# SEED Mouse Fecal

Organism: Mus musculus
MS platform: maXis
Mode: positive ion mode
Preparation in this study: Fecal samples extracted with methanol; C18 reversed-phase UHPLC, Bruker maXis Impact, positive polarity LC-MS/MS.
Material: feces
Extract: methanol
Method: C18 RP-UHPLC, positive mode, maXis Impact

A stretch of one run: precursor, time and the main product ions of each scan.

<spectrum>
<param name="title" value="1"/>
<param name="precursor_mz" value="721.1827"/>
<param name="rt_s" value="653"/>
<mzs>721.1815 719.5012 719.2469 718.9983 718.7462 718.5025 718.2577 718.0071 717.7565 717.5046</mzs>
<intensities>100 3 6 9 11 10 9 15 13 5</intensities>
</spectrum>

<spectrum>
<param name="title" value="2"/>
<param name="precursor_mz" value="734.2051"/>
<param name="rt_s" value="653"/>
<mzs>687.1617 686.8260 679.4813 621.4375 482.3313 467.3247 453.3112 447.3075 438.3021 424.2852</mzs>
<intensities>94 95 97 76 99 75 88 89 100 93</intensities>
</spectrum>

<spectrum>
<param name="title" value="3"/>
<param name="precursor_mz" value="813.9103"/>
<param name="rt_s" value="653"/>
<mzs>813.9093 810.5596 795.5715 496.3487 438.3014 409.2819 175.1400 157.1283 123.0455 99.0844</mzs>
<intensities>100 1 1 1 1 1 1 1 1 1</intensities>
</spectrum>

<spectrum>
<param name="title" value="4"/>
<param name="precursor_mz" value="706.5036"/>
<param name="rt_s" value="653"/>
<mzs>706.5044 687.4904 687.1586 686.8234 467.8279 409.2770 329.1680 255.1294 175.1386 123.0467</mzs>
<intensities>100 3 7 6 3 3 3 3 3 3</intensities>
</spectrum>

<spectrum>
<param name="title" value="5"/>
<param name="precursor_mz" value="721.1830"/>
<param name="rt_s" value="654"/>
<mzs>721.1823 719.4985 719.2457 719.0002 718.7473 718.5002 718.2576 718.0051 717.7565 717.5051</mzs>
<intensities>100 2 2 4 5 4 5 8 8 3</intensities>
</spectrum>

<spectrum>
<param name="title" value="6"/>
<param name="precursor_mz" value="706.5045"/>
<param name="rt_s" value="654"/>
<mzs>706.5049 687.1553 686.8251 467.3231 447.3074 438.3019 409.2835 329.1681 123.0453 117.0951</mzs>
<intensities>100 2 3 3 2 3 2 2 2 3</intensities>
</spectrum>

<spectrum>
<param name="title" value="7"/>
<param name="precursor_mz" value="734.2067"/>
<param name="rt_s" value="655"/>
<mzs>732.5165 732.2654 679.4807 505.3533 482.3322 467.3247 438.3036 409.2822 175.1389 117.0956</mzs>
<intensities>79 100 66 66 76 73 87 71 62 64</intensities>
</spectrum>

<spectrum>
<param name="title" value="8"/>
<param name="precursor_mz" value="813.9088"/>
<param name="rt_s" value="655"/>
<mzs>813.9095 737.5217 505.3541 483.8195 467.3281 454.3023 438.3026 425.2808 133.0906 117.0947</mzs>
<intensities>100 1 1 1 1 1 1 1 1 1</intensities>
</spectrum>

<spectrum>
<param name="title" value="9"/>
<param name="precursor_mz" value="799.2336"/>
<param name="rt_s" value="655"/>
<mzs>799.2335 519.3491 447.3093 439.2943 409.2780 389.2639 137.0609 117.0961 115.0795 99.0840</mzs>
<intensities>100 1 1 1 1 1 1 1 1 1</intensities>
</spectrum>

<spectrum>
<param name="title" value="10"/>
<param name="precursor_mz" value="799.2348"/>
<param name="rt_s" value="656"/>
<mzs>799.2346 795.5722 737.5301 548.3739 519.3501 496.3467 438.3010 175.1395 123.0463 115.0786</mzs>
<intensities>100 1 1 1 1 1 1 1 1 1</intensities>
</spectrum>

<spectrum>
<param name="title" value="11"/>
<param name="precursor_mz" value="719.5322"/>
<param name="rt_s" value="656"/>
<mzs>718.0091 717.7580 717.5110 717.2611 717.0155 489.3385 460.3177 447.3087 402.2736 117.0954</mzs>
<intensities>100 98 85 39 22 21 28 27 26 21</intensities>
</spectrum>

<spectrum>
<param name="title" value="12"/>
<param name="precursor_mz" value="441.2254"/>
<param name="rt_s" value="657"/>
<mzs>255.1293 237.1189 209.0855 197.0869 195.1075 193.0917 183.0699 181.0890 137.0634 123.0467</mzs>
<intensities>31 33 55 33 33 42 31 29 31 100</intensities>
</spectrum>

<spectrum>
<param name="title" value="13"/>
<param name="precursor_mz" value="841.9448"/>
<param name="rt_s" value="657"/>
<mzs>841.9426 799.2359 795.5749 583.4102 554.3906 525.3676 496.3451 467.3254 438.3032 409.2807</mzs>
<intensities>100 2 2 3 2 3 4 4 3 3</intensities>
</spectrum>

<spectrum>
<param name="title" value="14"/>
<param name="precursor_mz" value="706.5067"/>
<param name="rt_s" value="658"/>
<mzs>706.5056 679.4858 525.3681 496.3471 467.3253 447.3075 438.3019 409.2798 389.2660 117.0953</mzs>
<intensities>100 2 2 2 2 2 3 2 2 2</intensities>
</spectrum>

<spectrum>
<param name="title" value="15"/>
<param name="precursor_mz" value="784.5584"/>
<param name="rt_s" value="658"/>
<mzs>784.5580 735.8577 735.5225 555.3792 526.3615 504.3457 467.3227 175.1388 123.0466 117.0953</mzs>
<intensities>100 1 1 1 1 1 1 1 1 1</intensities>
</spectrum>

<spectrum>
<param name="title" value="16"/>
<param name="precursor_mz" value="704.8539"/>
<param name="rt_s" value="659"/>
<mzs>679.4852 621.4414 525.3696 505.3545 496.3457 467.3227 447.3079 438.3035 409.2813 389.2642</mzs>
<intensities>77 65 59 61 73 92 74 100 76 66</intensities>
</spectrum>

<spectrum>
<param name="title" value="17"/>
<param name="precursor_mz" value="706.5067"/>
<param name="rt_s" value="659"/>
<mzs>706.5064 621.4390 525.3693 496.3475 467.3263 447.3101 438.3017 409.2807 389.2654 380.2601</mzs>
<intensities>100 2 2 2 2 2 2 2 2 2</intensities>
</spectrum>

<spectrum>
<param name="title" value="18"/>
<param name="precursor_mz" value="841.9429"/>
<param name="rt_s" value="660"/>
<mzs>841.9415 784.8930 784.5591 784.2226 583.4115 525.3664 496.8468 496.3470 467.3255 438.3034</mzs>
<intensities>100 2 4 2 3 3 2 3 4 3</intensities>
</spectrum>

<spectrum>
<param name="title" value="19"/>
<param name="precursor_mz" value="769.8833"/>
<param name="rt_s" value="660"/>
<mzs>769.8814 766.5299 766.2834 721.5176 721.1820 720.8489 563.3934 504.3441 446.3001 117.0947</mzs>
<intensities>100 2 2 2 1 1 1 2 1 1</intensities>
</spectrum>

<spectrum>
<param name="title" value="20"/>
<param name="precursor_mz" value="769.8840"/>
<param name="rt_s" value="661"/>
<mzs>769.8831 766.7806 766.5378 766.2885 721.1814 533.3644 475.3240 447.3084 446.3007 117.0959</mzs>
<intensities>100 1 1 1 2 1 1 1 1 1</intensities>
</spectrum>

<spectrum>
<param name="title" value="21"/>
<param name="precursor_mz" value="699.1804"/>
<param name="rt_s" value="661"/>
<mzs>696.7360 696.4915 696.2449 695.9941 695.7434 496.3461 467.3240 447.3098 438.3034 409.2812</mzs>
<intensities>58 51 60 100 95 53 48 52 56 58</intensities>
</spectrum>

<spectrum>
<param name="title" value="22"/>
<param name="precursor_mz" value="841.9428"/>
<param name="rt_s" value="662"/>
<mzs>841.9434 784.5608 784.2233 583.4134 554.3923 525.3674 496.3479 467.3269 438.3026 409.2815</mzs>
<intensities>100 3 2 2 2 3 4 4 3 2</intensities>
</spectrum>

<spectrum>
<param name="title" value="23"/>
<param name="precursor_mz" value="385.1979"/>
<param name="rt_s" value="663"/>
<mzs>255.1308 237.1196 197.0875 183.0694 181.0909 179.1099 138.0701 137.0618 123.0464 121.0674</mzs>
<intensities>100 28 32 58 32 27 23 32 44 30</intensities>
</spectrum>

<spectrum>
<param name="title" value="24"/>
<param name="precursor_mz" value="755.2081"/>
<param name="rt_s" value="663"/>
<mzs>755.2081 707.1755 706.8436 706.5064 706.1727 453.3097 438.3029 424.2862 395.2664 117.0949</mzs>
<intensities>100 1 2 4 2 1 1 2 1 1</intensities>
</spectrum>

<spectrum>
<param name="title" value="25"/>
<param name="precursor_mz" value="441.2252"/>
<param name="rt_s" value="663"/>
<mzs>439.2459 255.1299 251.1393 251.1005 237.1171 223.1020 209.0880 195.1057 181.0920 123.0472</mzs>
<intensities>33 38 32 25 52 26 35 26 47 100</intensities>
</spectrum>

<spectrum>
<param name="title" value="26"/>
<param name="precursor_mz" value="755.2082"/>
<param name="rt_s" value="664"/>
<mzs>755.2074 707.1807 706.8447 706.5096 706.1781 482.3303 467.3278 453.3108 424.2860 395.2643</mzs>
<intensities>100 1 2 3 1 1 1 1 1 1</intensities>
</spectrum>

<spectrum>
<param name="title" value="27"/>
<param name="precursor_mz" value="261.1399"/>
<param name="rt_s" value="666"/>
<mzs>261.1403 259.1210 161.1390</mzs>
<intensities>100 4 5</intensities>
</spectrum>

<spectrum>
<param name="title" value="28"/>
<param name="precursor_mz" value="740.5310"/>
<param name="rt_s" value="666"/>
<mzs>740.5312 496.3469 467.3248 389.2648 255.1298 197.0851 175.1403 137.0633 123.0473 117.0952</mzs>
<intensities>100 2 1 2 2 2 2 2 3 2</intensities>
</spectrum>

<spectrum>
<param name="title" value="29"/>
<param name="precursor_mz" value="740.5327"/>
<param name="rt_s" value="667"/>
<mzs>740.5319 737.5336 460.3173 438.3024 431.2926 409.2836 255.1309 197.0864 123.0464 117.0958</mzs>
<intensities>100 2 2 1 2 2 1 2 3 2</intensities>
</spectrum>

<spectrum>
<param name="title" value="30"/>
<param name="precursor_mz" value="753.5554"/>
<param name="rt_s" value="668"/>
<mzs>706.5079 706.1732 511.3552 482.3332 467.3254 453.3113 447.3062 438.3060 409.2792 395.2643</mzs>
<intensities>97 77 98 77 100 93 97 87 99 88</intensities>
</spectrum>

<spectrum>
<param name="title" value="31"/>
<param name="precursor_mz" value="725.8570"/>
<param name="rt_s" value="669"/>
<mzs>725.8561 722.7520 722.5020 722.2535 706.5076 706.1766 686.4666 685.4622 467.3262 409.2816</mzs>
<intensities>100 4 5 7 3 3 3 5 3 3</intensities>
</spectrum>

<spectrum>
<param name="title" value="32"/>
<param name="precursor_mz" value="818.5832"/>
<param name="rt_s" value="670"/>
<mzs>818.5837 770.2191 769.8801 461.3095 432.2851 197.0863 181.0920 175.1396 123.0464 99.0838</mzs>
<intensities>100 1 1 1 1 1 1 1 2 1</intensities>
</spectrum>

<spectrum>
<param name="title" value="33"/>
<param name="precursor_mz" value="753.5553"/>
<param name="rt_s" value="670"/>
<mzs>540.3737 511.3550 482.3331 467.3258 453.3080 447.3102 424.2865 389.2668 123.0450 117.0964</mzs>
<intensities>79 89 70 87 81 63 100 67 80 68</intensities>
</spectrum>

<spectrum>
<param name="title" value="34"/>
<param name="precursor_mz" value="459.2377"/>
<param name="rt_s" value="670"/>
<mzs>457.3552 255.1297 253.1151 237.1183 197.0854 193.0906 183.0686 181.0918 137.0625 123.0458</mzs>
<intensities>24 59 22 19 40 22 31 25 37 100</intensities>
</spectrum>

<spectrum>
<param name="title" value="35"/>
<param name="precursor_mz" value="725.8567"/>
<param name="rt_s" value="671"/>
<mzs>725.8566 722.7535 722.5040 722.2551 685.4609 496.3486 467.3257 447.3091 438.3026 409.2819</mzs>
<intensities>100 2 2 2 2 2 2 2 2 3</intensities>
</spectrum>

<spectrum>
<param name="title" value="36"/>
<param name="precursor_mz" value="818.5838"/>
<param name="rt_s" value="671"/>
<mzs>818.5848 577.3940 548.3710 519.3558 490.3260 461.3087 197.0854 157.1277 123.0467 117.0947</mzs>
<intensities>100 1 1 1 1 1 1 1 1 1</intensities>
</spectrum>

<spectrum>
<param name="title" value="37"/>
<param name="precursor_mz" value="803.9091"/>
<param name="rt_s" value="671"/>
<mzs>803.9081 802.3191 802.0662 801.8150 801.5649 755.5427 755.2065 754.8741 137.0622 123.0473</mzs>
<intensities>100 2 4 3 3 2 2 1 1 1</intensities>
</spectrum>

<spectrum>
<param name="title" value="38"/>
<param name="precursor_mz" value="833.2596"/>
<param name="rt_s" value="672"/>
<mzs>833.2599 554.3895 496.8505 496.3472 467.3254 447.3088 438.3032 409.2813 123.0460 117.0958</mzs>
<intensities>100 2 2 3 3 2 3 2 2 2</intensities>
</spectrum>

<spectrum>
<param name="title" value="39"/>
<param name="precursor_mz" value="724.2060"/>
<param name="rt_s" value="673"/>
<mzs>722.5031 722.2564 722.0047 721.7636 721.5140 721.2625 721.0114 467.3263 438.3047 409.2823</mzs>
<intensities>61 67 52 51 94 100 62 53 50 50</intensities>
</spectrum>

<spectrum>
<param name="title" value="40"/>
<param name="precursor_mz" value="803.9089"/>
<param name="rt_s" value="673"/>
<mzs>803.9092 802.3158 802.0629 801.8135 801.5690 526.3599 497.3386 468.3130 439.2896 197.0871</mzs>
<intensities>100 3 4 4 2 1 1 1 1 1</intensities>
</spectrum>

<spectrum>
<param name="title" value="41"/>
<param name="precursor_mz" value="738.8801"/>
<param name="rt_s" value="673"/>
<mzs>737.0138 736.7626 736.5195 496.3498 489.3390 467.3264 460.3166 438.3048 431.2954 389.2685</mzs>
<intensities>80 100 53 69 65 65 61 70 67 53</intensities>
</spectrum>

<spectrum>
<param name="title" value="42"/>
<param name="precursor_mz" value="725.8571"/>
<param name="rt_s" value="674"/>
<mzs>725.8564 679.4866 525.3707 505.3536 496.3477 467.3271 447.3106 438.3054 409.2823 380.2609</mzs>
<intensities>100 1 2 1 2 2 1 3 2 1</intensities>
</spectrum>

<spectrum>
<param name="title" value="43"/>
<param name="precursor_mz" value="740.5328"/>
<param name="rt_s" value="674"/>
<mzs>740.5323 737.5256 737.2624 525.3675 489.3379 467.3238 438.3036 431.2956 409.2807 402.2715</mzs>
<intensities>100 1 1 1 1 1 1 1 1 1</intensities>
</spectrum>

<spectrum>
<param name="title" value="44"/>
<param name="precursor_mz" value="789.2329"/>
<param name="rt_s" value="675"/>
<mzs>789.2322 787.5546 740.8660 740.5365 740.2010 475.3214 417.2846 409.2837 197.0873 123.0465</mzs>
<intensities>100 1 2 2 2 1 1 1 1 1</intensities>
</spectrum>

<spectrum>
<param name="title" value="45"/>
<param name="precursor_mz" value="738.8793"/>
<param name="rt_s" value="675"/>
<mzs>737.2659 737.0128 736.7621 736.5126 496.3481 460.3188 438.3030 431.2966 409.2805 117.0957</mzs>
<intensities>55 93 100 86 40 50 52 45 42 43</intensities>
</spectrum>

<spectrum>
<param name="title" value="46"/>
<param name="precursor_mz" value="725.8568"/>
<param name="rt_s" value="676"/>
<mzs>725.8565 679.4854 525.3700 496.3494 467.3271 447.3104 438.3041 409.2834 389.2658 380.2613</mzs>
<intensities>100 2 2 2 2 2 2 2 1 2</intensities>
</spectrum>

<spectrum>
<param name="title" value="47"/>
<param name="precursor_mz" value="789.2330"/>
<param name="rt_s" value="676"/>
<mzs>789.2322 787.0615 740.8624 740.5342 740.1973 504.3459 475.3250 446.3019 123.0460 117.0947</mzs>
<intensities>100 1 2 2 1 1 1 1 1 1</intensities>
</spectrum>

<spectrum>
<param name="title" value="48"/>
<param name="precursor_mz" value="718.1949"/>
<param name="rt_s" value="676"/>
<mzs>554.3918 525.3699 496.3465 467.3270 447.3112 438.3042 409.2818 389.2672 380.2605 117.0957</mzs>
<intensities>43 64 96 100 55 79 93 63 53 55</intensities>
</spectrum>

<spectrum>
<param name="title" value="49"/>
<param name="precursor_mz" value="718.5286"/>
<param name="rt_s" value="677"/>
<mzs>679.4855 525.3687 496.3506 467.3257 447.3092 438.3047 409.2824 389.2673 380.2587 117.0955</mzs>
<intensities>51 70 77 100 71 100 80 60 66 50</intensities>
</spectrum>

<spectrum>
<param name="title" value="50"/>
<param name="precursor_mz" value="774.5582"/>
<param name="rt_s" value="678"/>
<mzs>774.5562 726.5234 726.1942 725.8555 725.5236 482.3319 424.2864 175.1409 123.0467 117.0958</mzs>
<intensities>100 2 4 7 4 1 1 1 2 2</intensities>
</spectrum>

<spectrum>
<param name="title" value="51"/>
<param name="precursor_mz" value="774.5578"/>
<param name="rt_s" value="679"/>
<mzs>774.5563 726.5258 726.1896 725.8555 725.5198 467.3244 453.3081 438.3039 123.0469 117.0956</mzs>
<intensities>100 2 3 5 3 1 2 1 2 1</intensities>
</spectrum>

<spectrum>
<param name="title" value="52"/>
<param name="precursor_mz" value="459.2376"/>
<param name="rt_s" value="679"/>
<mzs>457.3617 269.1448 255.1310 197.0849 195.1069 183.0711 181.0906 138.0693 137.0619 123.0470</mzs>
<intensities>31 21 60 40 22 30 39 25 47 100</intensities>
</spectrum>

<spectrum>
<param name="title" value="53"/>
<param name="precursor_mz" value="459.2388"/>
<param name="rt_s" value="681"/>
<mzs>457.3627 269.1469 255.1316 237.1198 211.1024 197.0852 183.0699 181.0913 137.0632 123.0462</mzs>
<intensities>36 36 75 32 29 65 35 43 65 100</intensities>
</spectrum>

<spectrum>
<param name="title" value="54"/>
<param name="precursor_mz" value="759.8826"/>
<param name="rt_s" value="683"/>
<mzs>759.8815 758.0402 757.7889 757.5358 489.3405 460.3186 438.3038 409.2831 209.0867 117.0957</mzs>
<intensities>100 2 2 2 1 1 2 2 1 1</intensities>
</spectrum>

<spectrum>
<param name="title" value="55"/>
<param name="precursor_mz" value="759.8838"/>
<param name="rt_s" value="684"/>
<mzs>759.8841 758.0440 757.7913 757.5452 525.3749 467.3275 438.3069 409.2839 255.1319 123.0482</mzs>
<intensities>100 2 2 1 1 1 1 1 1 2</intensities>
</spectrum>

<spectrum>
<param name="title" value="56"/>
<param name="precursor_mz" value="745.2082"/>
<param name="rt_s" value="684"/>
<mzs>745.2081 743.5289 743.2808 743.0328 742.7840 742.5388 725.8623 725.5208 467.3265 438.3054</mzs>
<intensities>100 9 9 8 4 3 2 3 3 3</intensities>
</spectrum>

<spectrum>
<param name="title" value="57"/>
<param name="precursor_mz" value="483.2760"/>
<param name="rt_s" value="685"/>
<mzs>295.1649 255.1329 237.1192 235.1423 223.1034 209.0874 181.0931 179.0756 137.0634 123.0465</mzs>
<intensities>26 26 49 26 38 60 49 31 28 100</intensities>
</spectrum>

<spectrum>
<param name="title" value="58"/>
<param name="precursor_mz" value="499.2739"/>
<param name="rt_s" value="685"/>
<mzs>295.1661 255.1317 253.1142 237.1207 223.1054 197.0873 195.1078 181.0912 137.0646 123.0466</mzs>
<intensities>35 54 33 55 39 42 34 67 45 100</intensities>
</spectrum>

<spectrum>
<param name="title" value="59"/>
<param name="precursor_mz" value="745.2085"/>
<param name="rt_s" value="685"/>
<mzs>745.2082 743.5306 743.2807 743.0333 742.7812 496.3481 467.3270 447.3105 438.3071 409.2862</mzs>
<intensities>100 6 7 5 2 2 2 2 2 3</intensities>
</spectrum>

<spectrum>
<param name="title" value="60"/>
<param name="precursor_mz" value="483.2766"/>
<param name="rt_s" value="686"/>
<mzs>255.1320 251.1383 237.1199 223.1050 221.1243 195.1081 193.0914 181.0913 179.1138 123.0472</mzs>
<intensities>30 32 53 38 29 48 36 73 31 100</intensities>
</spectrum>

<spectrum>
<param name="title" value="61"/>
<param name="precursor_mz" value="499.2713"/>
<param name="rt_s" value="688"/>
<mzs>497.2918 255.1311 253.1138 237.1196 223.1042 195.1084 193.0921 181.0910 137.0617 123.0468</mzs>
<intensities>32 64 44 49 46 35 36 53 53 100</intensities>
</spectrum>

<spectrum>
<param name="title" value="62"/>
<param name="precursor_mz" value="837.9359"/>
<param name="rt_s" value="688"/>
<mzs>837.9360 490.3273 467.3268 447.3101 438.3025 409.2847 403.2620 211.1017 197.0866 123.0485</mzs>
<intensities>100 1 1 1 1 1 1 1 1 2</intensities>
</spectrum>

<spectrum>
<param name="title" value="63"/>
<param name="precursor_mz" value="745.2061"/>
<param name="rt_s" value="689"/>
<mzs>745.2062 743.2805 743.0325 525.3715 496.3487 467.3269 447.3093 438.3074 409.2829 380.2628</mzs>
<intensities>100 2 2 2 2 2 2 3 2 2</intensities>
</spectrum>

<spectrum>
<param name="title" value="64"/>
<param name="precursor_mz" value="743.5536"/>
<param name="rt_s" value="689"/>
<mzs>737.5303 679.4866 563.3992 525.3713 505.3542 496.3492 467.3274 447.3081 438.3064 409.2841</mzs>
<intensities>57 55 46 59 52 64 100 58 85 77</intensities>
</spectrum>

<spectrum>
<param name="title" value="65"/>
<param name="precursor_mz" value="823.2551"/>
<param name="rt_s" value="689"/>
<mzs>823.2576 774.5558 555.3864 497.3387 468.3177 439.2898 197.0854 181.0910 157.1298 117.0952</mzs>
<intensities>100 1 1 1 1 1 1 1 1 1</intensities>
</spectrum>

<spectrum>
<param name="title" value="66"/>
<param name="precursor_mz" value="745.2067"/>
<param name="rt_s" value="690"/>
<mzs>745.2068 743.5287 743.2787 743.0309 737.5327 496.3499 467.3274 447.3110 438.3051 409.2840</mzs>
<intensities>100 2 2 2 2 2 2 1 2 2</intensities>
</spectrum>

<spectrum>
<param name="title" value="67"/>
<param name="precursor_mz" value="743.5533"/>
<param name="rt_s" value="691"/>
<mzs>737.5335 679.4888 525.3726 496.3481 467.3275 447.3127 438.3065 409.2838 389.2657 380.2613</mzs>
<intensities>75 60 95 96 100 84 96 88 60 67</intensities>
</spectrum>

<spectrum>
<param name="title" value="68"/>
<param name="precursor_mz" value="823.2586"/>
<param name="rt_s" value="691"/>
<mzs>823.2588 613.4335 584.4014 525.8746 439.2953 438.3051 209.0882 175.1414 137.0626 123.0470</mzs>
<intensities>100 1 1 1 1 1 1 1 1 1</intensities>
</spectrum>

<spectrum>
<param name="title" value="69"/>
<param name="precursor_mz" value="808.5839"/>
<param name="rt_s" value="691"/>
<mzs>808.5824 806.8143 806.5591 795.5717 760.2151 759.8842 759.5497 504.8488 255.1306 197.0853</mzs>
<intensities>100 1 1 1 3 3 2 1 1 1</intensities>
</spectrum>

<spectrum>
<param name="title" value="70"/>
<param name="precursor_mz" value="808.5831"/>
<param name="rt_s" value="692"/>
<mzs>808.5826 806.3181 760.2160 759.8800 759.5472 525.3688 446.3056 438.3068 197.0870 123.0462</mzs>
<intensities>100 1 1 2 1 1 1 1 1 1</intensities>
</spectrum>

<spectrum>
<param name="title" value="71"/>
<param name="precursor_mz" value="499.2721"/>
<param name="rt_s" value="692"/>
<mzs>499.2679 295.1649 255.1311 251.1358 237.1195 209.0874 197.0865 195.1072 181.0899 123.0465</mzs>
<intensities>37 34 50 34 53 40 45 46 80 100</intensities>
</spectrum>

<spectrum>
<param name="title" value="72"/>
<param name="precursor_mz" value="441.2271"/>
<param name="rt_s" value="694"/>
<mzs>439.2455 255.1294 251.1362 235.1403 209.0872 197.0864 183.0714 181.0900 137.0638 123.0473</mzs>
<intensities>32 54 33 41 39 40 47 56 40 100</intensities>
</spectrum>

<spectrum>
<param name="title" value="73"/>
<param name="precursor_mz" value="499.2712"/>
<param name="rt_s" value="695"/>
<mzs>255.1319 235.1395 209.0878 197.0863 195.1057 193.0924 181.0923 177.0963 137.0627 123.0469</mzs>
<intensities>36 38 38 39 34 35 60 47 46 100</intensities>
</spectrum>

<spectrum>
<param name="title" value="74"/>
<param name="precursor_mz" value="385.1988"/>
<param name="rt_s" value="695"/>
<mzs>255.1322 237.1189 223.1035 197.0870 183.0701 181.0911 179.0753 137.0624 123.0462 121.0678</mzs>
<intensities>100 29 26 38 77 41 22 29 100 44</intensities>
</spectrum>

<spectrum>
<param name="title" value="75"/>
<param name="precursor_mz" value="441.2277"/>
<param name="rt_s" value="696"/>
<mzs>255.1300 237.1184 235.1397 209.0849 197.0865 193.0918 183.0711 181.0917 137.0639 123.0469</mzs>
<intensities>50 44 29 31 37 45 33 49 32 100</intensities>
</spectrum>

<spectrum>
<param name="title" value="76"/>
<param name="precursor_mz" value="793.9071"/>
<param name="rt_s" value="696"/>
<mzs>793.9076 791.3128 791.0632 790.8122 790.5658 745.8727 745.5388 745.2068 744.8703 453.3127</mzs>
<intensities>100 3 2 4 3 1 3 4 2 1</intensities>
</spectrum>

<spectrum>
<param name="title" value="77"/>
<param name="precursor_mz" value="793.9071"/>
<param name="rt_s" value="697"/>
<mzs>793.9072 791.3143 791.0648 790.8120 790.5626 745.8785 745.5402 745.2085 744.8762 453.3121</mzs>
<intensities>100 2 3 3 2 2 3 3 2 2</intensities>
</spectrum>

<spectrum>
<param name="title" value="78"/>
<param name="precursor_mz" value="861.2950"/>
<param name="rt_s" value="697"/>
<mzs>861.2947 858.2873 857.9521 857.6190 857.2856 808.5815 808.2533 467.3285 438.3058 409.2831</mzs>
<intensities>100 5 12 14 9 3 2 3 3 3</intensities>
</spectrum>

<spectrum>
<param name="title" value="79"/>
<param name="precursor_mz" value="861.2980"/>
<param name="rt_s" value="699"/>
<mzs>861.2955 858.6250 858.2897 857.9526 857.6186 857.2830 525.3704 496.3503 467.3277 409.2837</mzs>
<intensities>100 3 8 18 20 15 4 3 3 2</intensities>
</spectrum>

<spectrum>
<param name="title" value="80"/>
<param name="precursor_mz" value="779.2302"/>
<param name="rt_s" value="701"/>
<mzs>779.2306 525.3700 518.3655 489.3373 438.3048 431.2958 409.2802 380.2623 123.0467 117.0967</mzs>
<intensities>100 1 1 1 1 1 1 1 2 1</intensities>
</spectrum>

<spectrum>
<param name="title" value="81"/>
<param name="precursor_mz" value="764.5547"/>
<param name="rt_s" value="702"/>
<mzs>764.5543 762.2825 762.0335 745.2042 525.3727 496.3477 467.3250 438.3032 409.2837 197.0865</mzs>
<intensities>100 3 2 2 2 2 3 2 2 2</intensities>
</spectrum>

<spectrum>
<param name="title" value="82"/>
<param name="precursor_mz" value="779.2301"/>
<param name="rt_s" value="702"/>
<mzs>779.2297 525.3710 518.3626 467.3262 460.3161 438.3057 431.2943 409.2803 402.2756 123.0466</mzs>
<intensities>100 1 1 1 1 1 1 1 1 1</intensities>
</spectrum>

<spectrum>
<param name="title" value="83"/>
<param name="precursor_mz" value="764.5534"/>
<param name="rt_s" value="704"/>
<mzs>764.5536 762.2786 554.3929 525.3742 496.3466 467.8296 467.3286 438.8071 438.3040 409.2810</mzs>
<intensities>100 2 1 1 2 1 3 1 2 1</intensities>
</spectrum>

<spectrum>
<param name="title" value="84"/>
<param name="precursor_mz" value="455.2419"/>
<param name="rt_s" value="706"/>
<mzs>267.1289 251.1363 235.1380 223.1030 209.0853 195.1074 193.0918 181.0902 137.0618 123.0468</mzs>
<intensities>42 29 35 33 69 32 34 58 54 100</intensities>
</spectrum>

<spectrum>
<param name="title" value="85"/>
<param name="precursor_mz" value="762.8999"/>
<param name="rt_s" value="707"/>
<mzs>737.5345 583.4139 554.3915 525.3688 496.3499 467.3254 438.3035 409.2823 380.2596 117.0954</mzs>
<intensities>67 45 62 79 91 100 100 73 50 50</intensities>
</spectrum>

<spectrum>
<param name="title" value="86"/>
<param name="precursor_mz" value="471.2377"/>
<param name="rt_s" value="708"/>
<mzs>255.1297 251.1360 237.1184 223.1021 209.0851 197.0855 193.0883 181.0902 137.0628 123.0461</mzs>
<intensities>25 23 31 27 62 38 30 33 28 100</intensities>
</spectrum>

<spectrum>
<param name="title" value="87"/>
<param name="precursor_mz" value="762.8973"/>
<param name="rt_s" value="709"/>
<mzs>737.5254 679.4827 525.3688 496.3466 467.8284 467.3245 447.3081 438.3039 409.2793 380.2587</mzs>
<intensities>61 53 80 82 67 100 51 69 78 60</intensities>
</spectrum>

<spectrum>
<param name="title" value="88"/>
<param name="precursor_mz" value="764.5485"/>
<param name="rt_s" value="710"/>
<mzs>764.5478 737.5236 554.3867 525.3672 496.3437 467.3245 447.3078 438.3032 409.2791 380.2582</mzs>
<intensities>100 1 1 1 2 2 1 2 2 1</intensities>
</spectrum>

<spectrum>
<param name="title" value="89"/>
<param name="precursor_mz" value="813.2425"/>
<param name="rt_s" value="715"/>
<mzs>813.2426 765.2136 764.8769 764.5422 764.2051 467.3228 438.3002 211.0999 197.0838 195.1045</mzs>
<intensities>100 2 4 5 3 1 2 1 1 1</intensities>
</spectrum>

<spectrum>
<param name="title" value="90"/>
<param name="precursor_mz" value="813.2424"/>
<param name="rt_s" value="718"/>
<mzs>813.2421 795.5619 765.2093 764.8727 764.5403 764.2050 482.3201 209.0832 123.0451 117.0941</mzs>
<intensities>100 1 1 2 3 1 1 1 1 1</intensities>
</spectrum>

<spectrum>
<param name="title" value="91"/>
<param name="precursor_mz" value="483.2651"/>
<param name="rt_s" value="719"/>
<mzs>483.2641 255.1270 237.1154 235.1361 223.0988 209.0837 197.0821 195.1042 181.0884 123.0442</mzs>
<intensities>31 31 60 42 36 35 33 42 45 100</intensities>
</spectrum>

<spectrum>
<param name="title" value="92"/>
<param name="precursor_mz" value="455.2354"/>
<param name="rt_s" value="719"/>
<mzs>251.1317 237.1166 223.0989 209.0835 197.0829 195.1046 193.0873 181.0887 137.0604 123.0445</mzs>
<intensities>45 37 33 63 32 32 44 42 40 100</intensities>
</spectrum>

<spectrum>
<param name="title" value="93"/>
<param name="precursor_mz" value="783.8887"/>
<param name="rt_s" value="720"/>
<mzs>783.8869 583.4069 525.3608 496.3396 467.3158 438.2935 409.2759 255.1258 197.0821 123.0438</mzs>
<intensities>100 1 1 2 2 2 2 1 2 2</intensities>
</spectrum>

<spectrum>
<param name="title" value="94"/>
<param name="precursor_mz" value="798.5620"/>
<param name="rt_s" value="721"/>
<mzs>798.5615 794.7947 525.3596 496.3361 467.3160 460.3081 431.2867 197.0829 181.0862 123.0445</mzs>
<intensities>100 2 1 1 1 1 1 2 1 2</intensities>
</spectrum>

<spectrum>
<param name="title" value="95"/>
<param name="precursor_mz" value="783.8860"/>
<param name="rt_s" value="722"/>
<mzs>783.8854 554.3771 525.3641 496.3380 467.3166 447.3029 438.2945 409.2734 197.0820 123.0438</mzs>
<intensities>100 1 1 2 2 1 2 2 1 2</intensities>
</spectrum>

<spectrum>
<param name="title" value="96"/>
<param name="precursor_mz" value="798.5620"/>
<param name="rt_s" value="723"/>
<mzs>798.5611 794.7977 489.3290 409.2738 271.1187 255.1248 211.0989 197.0831 137.0602 123.0436</mzs>
<intensities>100 3 2 1 1 1 1 1 1 2</intensities>
</spectrum>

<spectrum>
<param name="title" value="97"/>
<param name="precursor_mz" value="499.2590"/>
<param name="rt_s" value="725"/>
<mzs>295.1539 255.1264 237.1131 223.1002 209.0811 197.0808 195.1028 181.0869 137.0592 123.0429</mzs>
<intensities>32 51 54 36 40 40 32 70 47 100</intensities>
</spectrum>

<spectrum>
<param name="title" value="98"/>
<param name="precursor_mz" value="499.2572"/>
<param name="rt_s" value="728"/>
<mzs>497.2749 255.1232 237.1119 197.0809 195.1021 193.0863 181.0853 179.0693 137.0596 123.0432</mzs>
<intensities>36 50 34 47 44 44 67 34 37 100</intensities>
</spectrum>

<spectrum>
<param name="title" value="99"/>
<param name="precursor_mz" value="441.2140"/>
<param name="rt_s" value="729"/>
<mzs>255.1218 237.1116 235.1339 209.0806 197.0806 193.0856 183.0659 181.0840 179.0690 123.0430</mzs>
<intensities>42 49 32 38 35 36 30 39 28 100</intensities>
</spectrum>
